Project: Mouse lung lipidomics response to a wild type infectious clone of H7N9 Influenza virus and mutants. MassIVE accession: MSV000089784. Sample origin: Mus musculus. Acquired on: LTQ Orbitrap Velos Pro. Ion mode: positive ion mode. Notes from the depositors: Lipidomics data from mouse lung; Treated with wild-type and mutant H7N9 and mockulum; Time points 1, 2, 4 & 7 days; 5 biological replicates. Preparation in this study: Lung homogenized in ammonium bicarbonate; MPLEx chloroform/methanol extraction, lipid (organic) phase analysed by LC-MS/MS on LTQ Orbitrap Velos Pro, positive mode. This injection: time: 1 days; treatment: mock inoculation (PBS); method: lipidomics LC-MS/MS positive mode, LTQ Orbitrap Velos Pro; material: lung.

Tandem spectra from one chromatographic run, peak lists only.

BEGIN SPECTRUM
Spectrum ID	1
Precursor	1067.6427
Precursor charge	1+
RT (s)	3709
# Peak m/z	Height
99.940	6
731.266	2
787.330	21
843.394	97
844.396	1
899.456	100
900.465	1
955.519	86
956.503	1
1011.580	13
END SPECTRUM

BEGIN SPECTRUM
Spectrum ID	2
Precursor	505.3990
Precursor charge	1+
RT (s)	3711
# Peak m/z	Height
137.180	3
151.145	4
153.157	4
221.075	4
223.057	4
253.219	3
265.265	3
281.077	16
282.256	13
283.081	27
297.250	3
337.282	5
347.398	3
349.278	3
361.328	6
398.318	3
416.028	5
417.116	17
418.155	4
435.403	5
439.363	4
442.257	5
445.352	11
446.430	4
447.415	14
448.440	4
449.233	3
459.251	6
460.414	34
463.495	3
469.569	7
473.409	12
487.370	100
488.415	19
489.215	3
496.893	5
END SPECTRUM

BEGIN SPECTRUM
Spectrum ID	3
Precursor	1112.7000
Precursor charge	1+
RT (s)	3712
# Peak m/z	Height
99.939	5
133.992	3
165.932	3
182.082	4
205.855	4
342.346	4
403.821	3
455.111	4
494.285	4
529.442	4
624.952	3
662.669	4
769.055	3
787.327	9
815.424	4
843.393	55
882.697	4
899.455	90
951.636	4
955.519	100
1011.582	34
END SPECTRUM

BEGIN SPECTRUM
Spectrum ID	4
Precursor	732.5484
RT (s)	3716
# Peak m/z	Height
184.016	100
185.099	1
339.331	2
340.217	2
341.300	2
364.216	6
365.237	8
366.261	4
367.415	1
368.315	3
369.387	2
392.273	8
393.292	12
394.273	7
496.436	2
591.573	70
592.333	2
675.201	4
676.238	36
677.204	8
714.024	1
714.673	10
715.585	3
END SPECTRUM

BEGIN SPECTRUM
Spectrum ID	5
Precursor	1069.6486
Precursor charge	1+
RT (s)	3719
# Peak m/z	Height
93.933	5
100.051	2
732.282	2
733.280	2
787.326	3
788.333	12
789.336	16
843.397	8
844.396	52
845.400	85
899.456	3
900.458	41
901.462	100
956.520	26
957.525	98
1012.591	3
1013.589	17
1069.645	1
END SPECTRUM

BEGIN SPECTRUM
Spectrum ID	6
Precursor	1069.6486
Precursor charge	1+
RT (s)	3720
# Peak m/z	Height
956.623	5
957.589	16
1012.755	18
1013.641	100
1014.606	3
END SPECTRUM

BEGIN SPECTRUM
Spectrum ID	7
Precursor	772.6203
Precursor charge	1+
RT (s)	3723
# Peak m/z	Height
184.001	100
480.414	2
504.406	1
515.348	1
516.456	1
532.430	5
629.596	1
630.713	3
631.647	50
632.351	1
712.783	3
713.552	6
714.656	1
729.567	6
753.774	3
754.772	7
755.669	2
END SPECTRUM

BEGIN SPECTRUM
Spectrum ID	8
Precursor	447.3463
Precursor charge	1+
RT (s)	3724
# Peak m/z	Height
85.120	17
99.134	14
141.060	54
149.046	4
166.991	2
289.033	100
307.124	27
431.174	3
END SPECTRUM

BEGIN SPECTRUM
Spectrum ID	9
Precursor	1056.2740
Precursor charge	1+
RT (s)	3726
# Peak m/z	Height
222.922	2
249.015	4
250.847	12
264.997	5
266.932	38
268.925	2
281.029	40
282.903	2
285.055	2
297.050	7
324.954	20
326.103	2
326.989	3
340.933	50
355.006	100
359.054	2
371.014	93
415.137	6
429.026	69
445.074	80
446.194	4
503.174	23
519.188	27
593.196	7
727.692	2
741.232	2
774.588	5
955.831	2
958.728	2
966.965	2
982.017	2
995.990	5
997.739	3
1023.837	2
1037.955	18
1038.924	9
END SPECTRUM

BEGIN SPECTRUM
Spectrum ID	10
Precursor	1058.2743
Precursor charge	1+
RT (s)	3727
# Peak m/z	Height
250.993	9
267.011	42
268.160	10
269.114	8
281.011	43
282.072	19
283.013	12
297.079	7
324.999	14
327.019	15
341.057	48
342.045	15
342.983	13
355.011	73
356.114	37
357.066	48
371.142	100
372.106	34
373.158	42
415.121	7
429.114	51
430.040	21
431.129	37
445.187	85
446.115	42
447.116	36
463.281	9
502.992	9
504.205	13
505.246	17
519.216	17
520.179	12
521.162	12
669.238	10
801.564	9
1040.226	21
END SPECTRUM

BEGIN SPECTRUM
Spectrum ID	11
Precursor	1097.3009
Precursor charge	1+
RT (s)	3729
# Peak m/z	Height
326.299	15
347.193	14
431.389	10
607.372	24
608.505	36
615.415	12
641.467	12
696.214	10
773.841	18
787.643	20
802.431	28
809.655	32
833.298	11
835.803	100
851.814	10
857.615	30
858.707	15
866.552	10
885.674	14
888.045	32
909.019	26
914.567	11
935.742	38
953.047	22
998.053	18
1010.367	25
1023.174	22
1037.314	28
1038.966	40
1040.604	32
1041.922	25
1043.071	11
1067.507	15
1078.485	13
1079.119	48
1079.899	27
END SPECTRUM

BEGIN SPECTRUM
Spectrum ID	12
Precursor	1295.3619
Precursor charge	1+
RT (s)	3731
# Peak m/z	Height
281.167	13
283.165	12
355.326	30
357.182	10
405.361	8
430.226	19
445.145	12
503.565	12
548.747	10
577.085	8
651.264	7
653.276	12
692.097	14
712.648	8
725.098	9
735.602	13
756.307	12
760.686	10
811.748	12
836.199	10
853.695	9
874.765	11
935.745	10
949.368	11
995.772	8
1068.328	12
1215.308	8
1220.557	9
1235.650	15
1240.478	9
1245.727	29
1250.191	30
1259.669	35
1260.654	42
1261.407	100
1278.298	27
END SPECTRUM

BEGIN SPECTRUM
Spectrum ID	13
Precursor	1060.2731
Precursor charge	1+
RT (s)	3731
# Peak m/z	Height
251.048	22
267.022	39
269.138	17
281.100	30
282.108	31
341.026	56
341.996	20
343.066	40
344.037	21
355.112	100
356.146	55
357.099	50
358.165	24
359.115	28
371.152	76
372.135	74
373.107	97
375.012	21
429.134	26
430.177	34
431.188	63
432.261	32
433.272	33
445.111	42
446.232	58
447.312	79
449.236	22
461.403	48
521.219	27
575.742	26
576.614	19
578.608	37
595.215	19
604.760	19
1042.394	53
1043.107	21
END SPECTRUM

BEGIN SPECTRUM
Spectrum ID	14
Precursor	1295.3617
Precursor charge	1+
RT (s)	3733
# Peak m/z	Height
267.117	9
281.006	6
341.034	17
368.215	11
385.116	8
428.975	10
430.190	10
445.114	6
503.186	9
504.123	10
510.268	11
652.275	8
683.803	4
835.878	9
915.038	5
1022.401	7
1236.389	5
1243.723	8
1248.688	5
1260.285	100
END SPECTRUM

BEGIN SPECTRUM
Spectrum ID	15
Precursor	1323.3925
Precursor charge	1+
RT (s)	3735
# Peak m/z	Height
267.021	9
281.091	11
282.088	6
297.112	8
324.940	10
325.902	11
327.030	13
341.068	17
343.116	7
355.111	100
356.050	8
357.144	27
371.050	4
416.064	3
429.176	67
430.101	68
431.153	20
445.125	6
447.024	6
503.035	17
504.208	26
505.185	16
519.260	16
652.437	20
690.063	9
817.439	20
826.739	10
835.771	3
981.321	10
1038.242	16
1261.064	54
1261.725	15
1262.410	12
END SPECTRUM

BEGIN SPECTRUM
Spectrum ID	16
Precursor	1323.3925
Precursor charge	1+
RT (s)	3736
# Peak m/z	Height
281.140	24
308.969	6
325.021	21
325.954	20
326.915	12
340.955	10
342.061	11
355.071	89
356.186	44
369.220	4
371.200	14
429.181	100
430.075	36
431.402	5
445.216	9
446.209	9
503.154	63
504.236	23
519.151	4
520.186	6
578.356	8
798.924	17
957.723	3
971.275	5
1021.987	7
1130.656	4
1173.227	11
1249.282	4
1259.590	25
1260.492	59
1262.872	6
1305.023	13
1306.146	5
END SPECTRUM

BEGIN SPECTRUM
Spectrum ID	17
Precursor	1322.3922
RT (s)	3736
# Peak m/z	Height
267.007	11
280.989	21
295.023	4
324.979	8
326.973	3
341.096	36
341.794	3
354.998	100
359.022	3
369.027	7
371.087	23
415.184	6
429.063	82
429.794	4
445.163	20
503.171	60
519.157	6
577.156	16
632.683	9
725.169	7
794.803	2
814.747	3
858.748	4
889.343	2
913.732	2
956.755	2
1007.269	7
1021.479	5
1037.148	10
1147.238	4
1150.242	2
1193.238	5
1243.385	9
1257.242	4
1259.215	93
1304.092	4
END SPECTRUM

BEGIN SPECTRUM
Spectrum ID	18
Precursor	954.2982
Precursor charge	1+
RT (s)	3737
# Peak m/z	Height
129.162	5
129.888	4
163.062	6
194.847	5
226.782	5
237.079	100
238.079	21
239.076	25
311.098	6
534.855	5
547.779	5
679.477	4
749.051	4
890.146	4
950.263	5
END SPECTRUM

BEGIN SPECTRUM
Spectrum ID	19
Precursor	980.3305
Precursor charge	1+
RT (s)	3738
# Peak m/z	Height
237.117	11
302.233	8
311.153	6
316.142	4
341.096	6
355.113	5
429.119	7
445.088	4
515.578	6
661.517	5
681.399	6
683.880	3
688.963	7
727.311	4
749.707	4
769.632	5
774.383	3
782.804	6
801.155	6
834.756	3
862.770	3
889.513	4
892.079	4
893.602	3
902.481	13
903.227	100
916.746	10
920.243	5
921.644	6
938.726	6
943.927	12
945.938	5
948.376	3
961.521	7
962.321	6
963.170	7
END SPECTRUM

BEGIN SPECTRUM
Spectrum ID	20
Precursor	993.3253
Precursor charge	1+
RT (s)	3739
# Peak m/z	Height
411.288	19
493.445	37
515.488	17
535.456	35
547.327	16
603.563	30
613.372	27
615.592	33
623.537	18
628.465	19
631.553	42
686.946	16
710.883	16
713.697	18
776.648	16
781.834	18
808.607	30
811.851	19
819.861	13
829.817	50
830.659	35
851.955	21
853.782	23
857.444	24
859.772	15
869.901	16
870.713	16
875.783	36
903.662	20
917.866	55
933.723	26
934.628	18
936.094	43
949.870	53
958.556	23
975.822	100
END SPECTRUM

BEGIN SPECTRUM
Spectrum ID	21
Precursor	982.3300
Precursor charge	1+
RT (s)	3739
# Peak m/z	Height
221.002	5
239.175	5
281.115	11
283.038	10
343.344	2
468.393	4
473.374	12
506.518	9
535.014	6
595.483	9
608.054	5
682.321	4
684.057	22
806.634	13
821.802	14
831.884	25
835.767	50
836.809	44
840.742	7
847.914	2
881.825	5
883.969	5
894.910	10
900.495	10
903.926	6
905.327	100
919.827	2
922.965	5
926.639	8
932.962	10
938.988	12
946.910	16
963.889	24
964.982	10
END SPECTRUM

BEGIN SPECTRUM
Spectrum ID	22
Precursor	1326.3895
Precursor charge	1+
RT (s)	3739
# Peak m/z	Height
281.203	11
284.097	6
297.914	10
325.043	8
326.988	5
341.190	15
343.029	15
355.118	19
356.149	17
357.082	31
359.299	6
372.108	9
415.050	11
429.305	60
430.154	46
431.272	42
432.105	45
448.111	9
505.220	22
506.265	28
519.258	15
578.289	13
727.404	9
729.301	4
731.308	7
871.602	9
890.230	14
967.325	11
1037.397	10
1061.222	5
1247.263	46
1261.672	51
1262.684	25
1263.440	100
1273.204	6
1308.169	24
END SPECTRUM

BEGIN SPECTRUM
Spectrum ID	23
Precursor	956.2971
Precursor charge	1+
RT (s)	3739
# Peak m/z	Height
143.877	4
208.225	3
215.870	3
217.064	4
237.079	100
238.080	38
239.076	40
240.079	5
241.072	4
242.762	3
263.258	4
266.005	4
307.004	4
312.094	4
313.094	7
707.968	4
743.064	4
761.413	3
800.839	4
811.217	4
836.377	3
899.458	11
900.460	21
925.290	3
END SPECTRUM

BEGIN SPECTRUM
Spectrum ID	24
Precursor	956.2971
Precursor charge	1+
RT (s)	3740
# Peak m/z	Height
237.082	8
238.064	4
239.061	5
311.171	1
313.085	2
609.259	1
683.213	2
684.325	2
685.283	3
899.555	4
900.659	4
905.315	2
906.641	16
907.304	100
908.156	3
END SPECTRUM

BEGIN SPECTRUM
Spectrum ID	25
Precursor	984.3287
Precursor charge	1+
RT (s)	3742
# Peak m/z	Height
237.101	8
239.140	7
429.044	7
432.117	5
445.119	6
505.056	9
506.203	10
623.526	4
642.538	12
699.576	8
824.061	21
839.845	14
897.160	30
907.151	100
907.997	8
921.717	10
925.994	9
930.907	12
948.689	7
952.572	17
965.968	37
966.993	11
END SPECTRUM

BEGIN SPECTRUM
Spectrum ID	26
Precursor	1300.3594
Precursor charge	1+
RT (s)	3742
# Peak m/z	Height
1265.276	1
1300.368	100
END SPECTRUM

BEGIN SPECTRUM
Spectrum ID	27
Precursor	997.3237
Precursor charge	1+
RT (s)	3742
# Peak m/z	Height
285.135	3
355.052	7
371.177	4
389.006	8
390.223	4
429.283	7
665.739	11
668.768	3
685.453	1
705.851	9
768.855	9
769.771	5
780.077	7
808.611	3
810.494	8
811.708	3
813.749	13
814.881	14
835.744	100
852.023	8
853.790	8
874.330	3
874.955	6
897.106	2
918.618	1
936.284	5
937.656	9
938.627	9
947.582	3
951.821	2
952.421	4
965.423	4
966.607	6
978.942	13
979.880	17
END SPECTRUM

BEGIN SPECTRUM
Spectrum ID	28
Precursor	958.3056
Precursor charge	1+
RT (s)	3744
# Peak m/z	Height
237.080	4
239.077	5
789.344	4
825.431	4
845.400	20
846.411	6
900.463	10
901.464	100
902.465	37
END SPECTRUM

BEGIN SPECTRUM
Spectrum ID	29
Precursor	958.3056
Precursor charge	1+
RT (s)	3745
# Peak m/z	Height
237.039	3
238.073	3
239.041	5
240.080	2
611.224	1
685.358	1
686.315	1
687.266	1
900.627	1
901.579	16
902.607	7
907.672	3
909.242	100
910.183	2
END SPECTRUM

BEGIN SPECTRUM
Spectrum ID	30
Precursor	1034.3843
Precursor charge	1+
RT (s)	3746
# Peak m/z	Height
419.949	12
436.263	13
487.369	13
542.103	17
597.603	11
607.426	11
623.642	13
644.955	13
655.632	14
724.652	18
753.765	20
754.625	17
792.583	20
810.690	18
816.676	37
834.491	21
835.522	18
836.632	34
851.882	11
861.720	12
894.557	20
913.647	16
925.884	14
930.720	14
958.283	11
970.861	25
973.157	12
974.318	57
974.998	22
998.751	13
1001.759	24
1004.116	12
1006.625	12
1015.908	87
1016.822	100
1024.867	12
END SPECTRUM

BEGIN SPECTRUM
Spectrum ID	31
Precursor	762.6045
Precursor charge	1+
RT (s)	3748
# Peak m/z	Height
184.001	100
184.952	14
185.817	1
281.031	4
282.012	7
283.021	12
284.009	7
285.012	3
286.067	1
343.078	2
344.084	1
345.129	1
357.049	1
358.111	2
429.194	1
430.084	2
431.085	5
432.070	5
433.173	4
434.185	2
504.177	2
505.161	5
506.121	11
507.124	8
508.141	10
524.393	1
525.489	1
638.674	4
639.723	2
664.498	3
745.758	2
746.419	1
END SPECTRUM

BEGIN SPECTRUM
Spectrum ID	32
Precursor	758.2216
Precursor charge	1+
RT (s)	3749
# Peak m/z	Height
147.066	6
149.045	71
167.055	15
184.073	22
207.032	3
209.011	1
221.084	44
223.063	4
225.043	33
227.022	2
239.095	21
266.999	3
281.051	84
283.030	2
285.010	17
295.103	3
299.062	100
324.987	2
326.966	6
341.018	51
342.997	2
344.976	23
355.070	47
359.029	75
367.321	3
395.351	2
400.985	4
415.037	56
418.995	3
429.089	16
460.952	2
475.003	6
503.108	3
END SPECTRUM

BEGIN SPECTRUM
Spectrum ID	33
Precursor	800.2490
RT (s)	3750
# Peak m/z	Height
184.005	100
184.876	7
571.678	3
572.461	1
573.296	1
658.716	8
659.635	36
676.715	3
677.575	1
740.148	4
740.837	6
741.645	6
756.664	4
757.650	7
781.782	22
782.742	11
END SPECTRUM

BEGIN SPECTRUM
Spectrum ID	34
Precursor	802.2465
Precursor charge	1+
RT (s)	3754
# Peak m/z	Height
183.995	100
185.021	4
185.987	1
355.058	3
371.259	2
414.347	2
418.415	2
442.400	2
509.302	1
545.564	1
546.458	1
639.676	2
659.653	4
660.649	31
661.605	17
662.308	1
677.648	2
678.700	3
679.594	4
742.009	2
742.760	2
743.630	4
757.905	1
758.721	4
759.599	48
765.833	1
766.858	1
772.306	2
783.797	12
784.701	8
END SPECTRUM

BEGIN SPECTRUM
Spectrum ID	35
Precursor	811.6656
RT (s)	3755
# Peak m/z	Height
184.031	17
627.641	5
628.603	4
670.692	5
750.830	8
751.655	100
752.588	54
753.281	3
793.746	4
END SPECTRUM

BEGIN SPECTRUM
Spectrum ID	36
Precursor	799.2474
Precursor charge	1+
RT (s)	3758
# Peak m/z	Height
184.001	100
185.002	2
264.256	1
265.295	3
266.279	1
327.377	1
369.383	1
412.275	1
473.445	1
497.705	2
516.330	1
531.584	1
532.614	2
537.711	1
551.680	1
571.586	6
604.749	2
615.571	4
616.620	3
618.674	6
635.694	2
657.599	9
658.743	5
738.583	2
739.596	21
740.529	14
741.397	3
743.105	1
752.819	1
755.427	9
756.408	5
781.043	7
781.730	22
782.792	1
END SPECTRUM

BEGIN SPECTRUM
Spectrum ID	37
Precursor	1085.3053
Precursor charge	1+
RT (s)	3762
# Peak m/z	Height
251.123	16
267.082	14
269.068	15
281.089	30
282.021	14
325.115	14
341.052	22
355.163	79
356.148	28
357.096	19
371.265	64
372.091	26
429.139	36
430.133	14
445.159	52
446.184	17
447.275	21
459.375	18
465.549	12
503.287	23
519.169	16
520.204	13
521.242	15
605.724	13
608.938	14
801.363	16
814.794	12
927.016	13
968.200	12
1024.127	18
1025.965	29
1029.734	31
1037.375	45
1050.946	22
1067.918	100
1069.009	71
END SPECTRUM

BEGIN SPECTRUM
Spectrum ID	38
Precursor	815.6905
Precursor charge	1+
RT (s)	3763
# Peak m/z	Height
183.998	100
185.008	17
186.021	5
796.849	6
797.738	17
END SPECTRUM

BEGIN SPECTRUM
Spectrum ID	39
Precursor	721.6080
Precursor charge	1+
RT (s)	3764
# Peak m/z	Height
125.001	2
172.001	1
184.073	100
185.077	15
229.840	1
320.294	1
378.227	1
393.088	1
501.033	1
522.424	1
582.302	1
693.234	1
END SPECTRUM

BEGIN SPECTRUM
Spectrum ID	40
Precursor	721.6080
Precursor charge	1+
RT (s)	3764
# Peak m/z	Height
184.045	100
185.071	19
326.277	1
353.215	2
381.408	2
426.483	2
437.387	4
440.211	1
483.453	3
492.275	2
523.454	1
531.524	3
537.673	2
553.414	2
578.642	4
579.643	1
580.626	8
591.397	1
597.648	4
609.480	2
619.576	2
623.151	2
624.858	3
627.548	1
633.424	2
658.720	3
661.491	21
662.693	2
663.450	1
665.478	2
675.742	6
676.691	10
685.853	3
686.679	3
703.567	12
704.648	5
END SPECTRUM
